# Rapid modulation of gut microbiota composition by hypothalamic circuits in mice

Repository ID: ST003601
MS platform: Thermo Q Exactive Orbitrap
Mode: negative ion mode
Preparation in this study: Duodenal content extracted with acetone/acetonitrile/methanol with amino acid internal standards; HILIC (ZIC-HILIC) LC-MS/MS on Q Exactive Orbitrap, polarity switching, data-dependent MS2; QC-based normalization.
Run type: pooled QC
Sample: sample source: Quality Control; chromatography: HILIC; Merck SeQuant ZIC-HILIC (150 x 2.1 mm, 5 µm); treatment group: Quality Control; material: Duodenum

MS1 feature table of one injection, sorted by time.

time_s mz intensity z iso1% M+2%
110 192.035 8.9e5 - - -
110 241.120 7.9e5 - - -
113 201.089 3.7e6 - - -
113 514.284 3.5e6 - - -
113 462.286 7.2e5 - - -
116 117.021 2.5e8 1 5 1
116 221.013 1.3e7 1 6 3
116 111.021 6.0e6 - - -
116 178.881 1.2e6 - - -
116 193.018 9.6e5 - - -
116 482.294 9.5e5 1 28 -
116 351.091 9.0e5 - - -
116 478.263 8.2e5 - - -
123 241.013 1.0e8 1 8 32
123 91.004 7.6e7 - - -
123 143.000 3.1e7 1 6 -
123 205.036 2.9e7 1 7 -
123 251.041 2.2e7 1 10 -
123 379.052 1.6e7 - - -
123 411.079 1.4e7 - - -
123 347.026 1.1e7 - - -
123 264.018 9.1e6 - - -
123 208.987 6.2e6 1 8 32
123 112.989 6.2e6 - - -
123 99.010 6.0e6 1 4 -
123 129.021 5.5e6 1 6 -
123 323.062 3.6e6 1 12 -
123 75.009 9.1e5 - - -
123 175.026 8.4e5 - - -
126 173.010 6.4e7 1 7 1
126 219.015 4.3e7 1 8 1
126 295.067 1.9e7 1 12 -
126 268.031 1.5e7 1 7 2
126 263.041 1.1e7 1 10 -
126 145.016 5.0e6 1 5 -
126 319.029 3.0e6 1 9 -
126 126.954 2.7e6 - - -
126 236.005 2.2e6 1 8 -
126 332.979 1.6e6 - - -
126 116.037 1.5e6 - - -
126 85.030 1.2e6 - - -
126 334.976 1.1e6 - - -
126 281.051 9.7e5 - - -
133 161.047 2.7e6 - - -
136 91.004 7.3e7 1 0 -
136 188.003 9.5e5 - - -
136 778.572 9.2e5 - - -
139 71.014 1.2e6 - - -
142 115.005 3.9e7 - - -
142 231.015 8.5e6 1 7 -
142 160.063 5.5e6 1 6 -
142 179.039 2.3e6 - - -
142 232.065 1.4e6 1 11 -
142 161.010 1.4e6 - - -
142 86.000 1.0e6 - - -
146 196.977 4.6e7 1 4 4
146 387.203 1.9e6 1 20 -
146 429.213 1.1e6 1 24 -
149 87.009 3.6e6 1 5 -
152 343.163 1.9e6 - - -
152 415.198 1.6e6 1 22 -
152 406.158 1.3e6 - - -
152 379.139 7.9e5 - - -
156 61.988 9.8e6 - - -
156 87.009 8.4e6 1 2 -
156 126.937 4.6e6 1 2 68
156 510.253 4.0e6 1 31 -
156 80.975 2.6e6 - - -
156 226.997 1.9e6 1 7 -
156 494.258 1.9e6 1 27 -
156 515.268 1.7e6 1 27 -
156 319.097 1.4e6 - - -
156 197.023 1.2e6 - - -
156 392.139 1.2e6 1 21 -
156 393.065 1.2e6 1 21 -
156 217.018 9.4e5 - - -
156 133.016 8.9e5 - - -
156 159.031 8.4e5 - - -
156 769.506 7.1e5 1 47 -
159 496.274 1.9e7 1 27 2
159 273.008 1.1e7 1 10 4
159 242.997 2.1e6 1 10 -
159 187.073 2.0e6 - - -
159 364.180 1.5e6 1 13 -
159 168.068 1.1e6 1 9 -
159 290.107 8.7e5 - - -
166 464.302 2.3e6 1 29 5
169 128.037 1.9e7 1 6 1
169 182.047 3.3e6 1 8 -
169 134.051 1.0e6 - - -
169 68.996 9.6e5 - - -
169 190.073 7.2e5 - - -
172 160.045 1.7e7 1 6 4
175 481.208 2.7e6 1 24 5
175 164.052 1.5e6 - - -
175 245.013 8.4e5 1 11 -
175 119.036 8.4e5 - - -
179 92.008 1.9e6 - - -
179 165.024 1.6e6 1 6 5
179 231.099 8.5e5 1 9 -
